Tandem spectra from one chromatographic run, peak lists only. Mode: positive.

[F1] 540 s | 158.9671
{"x": [90.976], "intensity": [100]}

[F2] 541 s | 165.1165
{"x": [123.080, 124.083, 142.995, 146.959, 147.936], "intensity": [64, 100, 8, 77, 23]}

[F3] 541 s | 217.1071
{"x": [90.982, 108.081, 144.073, 190.129, 200.933, 217.108], "intensity": [9, 5, 8, 7, 8, 100]}

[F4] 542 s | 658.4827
{"x": [81.031, 97.102, 101.097, 115.111, 117.098, 173.155, 175.136, 175.189, 193.140, 214.157, 243.178, 244.172, 249.205, 256.163, 284.812, 311.222, 369.264, 377.220, 429.283, 437.327, 487.330, 503.351, 543.386, 544.708, 559.421, 600.896, 654.972, 655.957], "intensity": [61, 20, 19, 81, 20, 100, 25, 17, 16, 51, 17, 19, 29, 36, 17, 16, 29, 17, 30, 16, 25, 23, 28, 18, 17, 19, 19, 21]}

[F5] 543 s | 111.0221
{"x": [94.402, 99.513, 108.523], "intensity": [56, 85, 100]}

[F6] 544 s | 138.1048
{"x": [137.060, 137.075, 137.105, 138.104], "intensity": [35, 37, 100, 61]}

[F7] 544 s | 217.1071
{"x": [200.926, 217.107], "intensity": [4, 100]}

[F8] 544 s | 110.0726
{"x": [99.692], "intensity": [100]}

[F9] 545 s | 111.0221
{"x": [110.075, 111.078, 111.093], "intensity": [58, 44, 100]}

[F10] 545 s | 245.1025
{"x": [176.064, 191.177, 200.955], "intensity": [92, 78, 100]}

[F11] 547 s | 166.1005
{"x": [125.091, 148.088, 148.112, 166.101], "intensity": [30, 31, 32, 100]}

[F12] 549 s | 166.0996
{"x": [80.948, 124.086, 125.066, 126.078, 149.072, 166.096], "intensity": [23, 33, 26, 31, 24, 100]}

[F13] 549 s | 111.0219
{"x": [109.515], "intensity": [100]}

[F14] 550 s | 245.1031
{"x": [124.088, 176.975], "intensity": [100, 87]}

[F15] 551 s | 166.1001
{"x": [124.087, 125.082, 166.101], "intensity": [100, 38, 84]}

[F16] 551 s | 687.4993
{"x": [81.030, 115.113, 117.091, 159.139, 173.154, 175.130, 176.146, 214.154, 231.195, 233.184, 243.172, 249.209, 272.703, 313.191, 348.394, 349.260, 388.273, 429.317, 444.785, 445.321, 485.349, 534.846, 543.357, 543.380, 582.416, 601.416, 622.676, 685.443], "intensity": [49, 88, 24, 34, 100, 18, 18, 30, 17, 22, 29, 16, 17, 17, 17, 16, 17, 20, 17, 15, 25, 17, 22, 19, 19, 21, 22, 46]}

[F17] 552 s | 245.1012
{"x": [107.969, 158.963, 176.919, 185.096, 188.120, 188.991, 229.102, 245.100], "intensity": [15, 13, 16, 13, 12, 16, 15, 100]}

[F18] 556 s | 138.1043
{"x": [111.089, 138.104], "intensity": [25, 100]}

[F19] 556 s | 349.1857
{"x": [212.038, 279.842, 347.160, 347.189, 347.248, 349.183], "intensity": [9, 6, 8, 9, 5, 100]}

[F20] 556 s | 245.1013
{"x": [165.108, 178.904, 199.137, 205.100, 245.100], "intensity": [24, 19, 17, 15, 100]}

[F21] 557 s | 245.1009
{"x": [107.972, 186.007, 199.124, 203.151, 205.144, 210.883, 243.116], "intensity": [73, 23, 67, 92, 36, 100, 74]}

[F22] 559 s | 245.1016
{"x": [124.090, 158.965, 245.103], "intensity": [29, 20, 100]}

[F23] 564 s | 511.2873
{"x": [97.133, 142.938, 162.941, 180.906, 205.099, 241.924, 260.871, 262.864, 268.821, 284.854, 291.091, 307.898, 308.901, 322.866, 342.843, 364.825, 378.888, 378.938, 380.839, 394.837, 398.837, 398.901, 450.818, 468.843, 508.883, 511.289], "intensity": [3, 100, 13, 8, 9, 9, 18, 5, 14, 9, 14, 8, 17, 5, 10, 7, 6, 7, 7, 8, 9, 12, 13, 9, 14, 6]}

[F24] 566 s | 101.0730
{"x": [100.076, 101.070], "intensity": [11, 100]}

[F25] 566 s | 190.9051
{"x": [90.977, 149.928, 165.062], "intensity": [88, 100, 21]}

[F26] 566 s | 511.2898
{"x": [142.939, 151.036, 160.945, 184.889, 218.938, 246.035, 264.861, 302.856, 305.857, 340.960, 342.958, 385.020, 418.235, 420.803, 468.821, 469.413, 509.410, 509.497, 511.285], "intensity": [100, 3, 15, 5, 14, 11, 9, 23, 17, 13, 8, 5, 10, 16, 4, 13, 13, 10, 23]}

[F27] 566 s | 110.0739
{"x": [109.079, 110.072, 110.098], "intensity": [85, 100, 23]}

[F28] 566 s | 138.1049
{"x": [137.073, 137.108, 138.104, 138.128], "intensity": [17, 33, 100, 17]}

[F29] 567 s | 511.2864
{"x": [137.133, 142.939, 143.938, 144.943, 159.117, 160.952, 183.966, 184.893, 300.886, 302.854, 330.850, 331.842, 360.863, 377.089, 396.340, 402.856, 418.865, 422.769, 469.376, 494.809, 509.369, 509.454], "intensity": [13, 100, 14, 5, 12, 24, 15, 13, 10, 5, 9, 11, 7, 7, 11, 5, 8, 9, 17, 11, 9, 13]}

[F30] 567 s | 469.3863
{"x": [172.976, 173.082, 235.049, 247.109, 267.198, 268.752, 307.009, 336.920, 352.793, 356.985, 419.080, 420.832, 452.136, 467.218, 469.381], "intensity": [32, 20, 4, 19, 22, 3, 19, 19, 17, 22, 18, 16, 16, 23, 100]}

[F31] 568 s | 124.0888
{"x": [83.062, 97.075, 105.954, 124.089], "intensity": [2, 1, 2, 100]}

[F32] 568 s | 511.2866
{"x": [142.940, 160.950, 204.991, 206.151, 224.906, 226.958, 254.240, 262.903, 272.988, 324.125, 330.854, 331.854, 338.914, 343.839, 344.803, 344.993, 352.835, 383.770, 431.382, 443.133, 469.374, 494.377, 511.281], "intensity": [100, 46, 10, 17, 11, 7, 12, 5, 15, 8, 10, 10, 14, 8, 2, 3, 7, 9, 13, 9, 12, 7, 38]}

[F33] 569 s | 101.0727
{"x": [100.076, 100.113, 101.071, 101.091, 101.107], "intensity": [9, 10, 100, 14, 11]}

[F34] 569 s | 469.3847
{"x": [104.969, 122.938, 158.962, 187.045, 262.864, 264.980, 317.930, 332.948, 354.836, 361.921, 420.790, 422.786, 423.796, 438.815, 440.765, 442.798, 450.994, 467.340], "intensity": [86, 72, 100, 87, 62, 76, 63, 53, 23, 61, 83, 76, 44, 72, 72, 71, 21, 71]}

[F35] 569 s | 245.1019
{"x": [107.967, 124.076, 157.072, 202.079, 202.115, 203.158, 226.180, 245.103], "intensity": [12, 3, 19, 22, 12, 14, 12, 100]}

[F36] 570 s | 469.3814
{"x": [162.908, 238.962, 331.846, 334.967, 335.098, 356.960, 403.317, 420.807, 422.793, 434.274, 450.853, 457.347, 469.381], "intensity": [17, 11, 12, 21, 14, 18, 16, 18, 28, 6, 12, 4, 100]}

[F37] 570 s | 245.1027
{"x": [124.090, 145.075, 164.119, 243.081], "intensity": [82, 50, 18, 100]}

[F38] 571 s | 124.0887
{"x": [123.092, 123.966, 124.014, 124.038, 124.088, 124.116], "intensity": [10, 2, 2, 4, 100, 2]}

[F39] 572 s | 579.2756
{"x": [164.920, 210.922, 240.913, 276.139, 300.886, 310.306, 313.196, 342.836, 369.347, 371.227, 384.815, 400.845, 408.941, 409.843, 411.133, 444.893, 445.879, 462.809, 467.813, 468.835, 495.121, 511.388, 516.787, 534.988, 557.493, 559.292, 563.185, 579.273], "intensity": [100, 23, 14, 6, 5, 6, 5, 7, 7, 8, 7, 5, 6, 5, 11, 5, 6, 6, 5, 5, 9, 7, 7, 6, 6, 8, 6, 16]}

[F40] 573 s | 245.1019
{"x": [107.967, 124.092, 215.132, 245.100], "intensity": [2, 21, 15, 100]}

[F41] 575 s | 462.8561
{"x": [158.964, 184.892, 202.945, 223.065, 226.950, 243.841, 268.964, 282.042, 294.942, 311.935, 326.949, 327.046, 397.188, 401.800, 460.325, 460.978], "intensity": [100, 38, 29, 40, 64, 44, 45, 32, 32, 22, 34, 24, 22, 27, 26, 28]}

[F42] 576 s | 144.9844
{"x": [103.956, 121.967, 122.033, 122.054, 122.971, 144.981], "intensity": [10, 100, 3, 3, 7, 53]}

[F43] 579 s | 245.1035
{"x": [90.978, 107.968, 124.090, 148.084, 217.065, 223.000, 245.100], "intensity": [13, 10, 12, 11, 14, 14, 100]}

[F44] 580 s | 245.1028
{"x": [80.949, 137.084, 158.966, 178.059, 245.101], "intensity": [34, 37, 27, 30, 100]}

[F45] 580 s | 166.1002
{"x": [124.087, 125.077, 148.100, 166.102], "intensity": [51, 27, 21, 100]}

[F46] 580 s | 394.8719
{"x": [90.978, 132.986, 158.964, 191.030, 226.954, 281.965, 368.044, 389.665, 393.211], "intensity": [24, 37, 100, 21, 74, 13, 14, 13, 46]}

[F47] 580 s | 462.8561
{"x": [90.981, 158.961, 226.122, 226.924, 226.952, 227.954, 294.931, 298.840, 300.881, 326.927, 382.126, 394.259, 396.011, 400.810, 421.240, 434.192, 460.988, 461.223, 461.296, 461.352], "intensity": [35, 44, 28, 26, 100, 17, 48, 13, 17, 18, 18, 35, 27, 30, 4, 5, 19, 16, 20, 22]}

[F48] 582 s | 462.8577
{"x": [90.979, 158.965, 200.079, 203.061, 217.057, 226.955, 257.132, 258.968, 294.932, 337.164, 357.890, 418.820, 426.857, 448.402, 461.288], "intensity": [47, 100, 23, 34, 9, 54, 36, 13, 18, 18, 21, 16, 4, 25, 35]}

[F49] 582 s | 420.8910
{"x": [90.979, 158.968, 161.020, 165.929, 171.091, 195.058, 216.924, 222.918, 226.946, 239.026, 280.916, 294.889, 308.895, 312.903, 330.887, 352.895, 358.841, 376.900, 377.150, 401.301, 401.809, 419.213, 419.255], "intensity": [20, 11, 16, 26, 9, 14, 100, 27, 38, 12, 20, 18, 10, 14, 15, 16, 13, 41, 15, 20, 7, 22, 15]}

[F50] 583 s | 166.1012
{"x": [124.085, 125.091, 148.084, 149.087, 166.104], "intensity": [34, 37, 28, 4, 100]}

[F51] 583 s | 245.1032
{"x": [107.968], "intensity": [100]}

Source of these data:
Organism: Homo sapiens
Acquired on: maXis
Extract: ethanol-water 1:1
Material: facial skin swab
Clinical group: healthy
Method: C18 reverse phase, ESI positive, maXis
Project: Shiseido skin samples
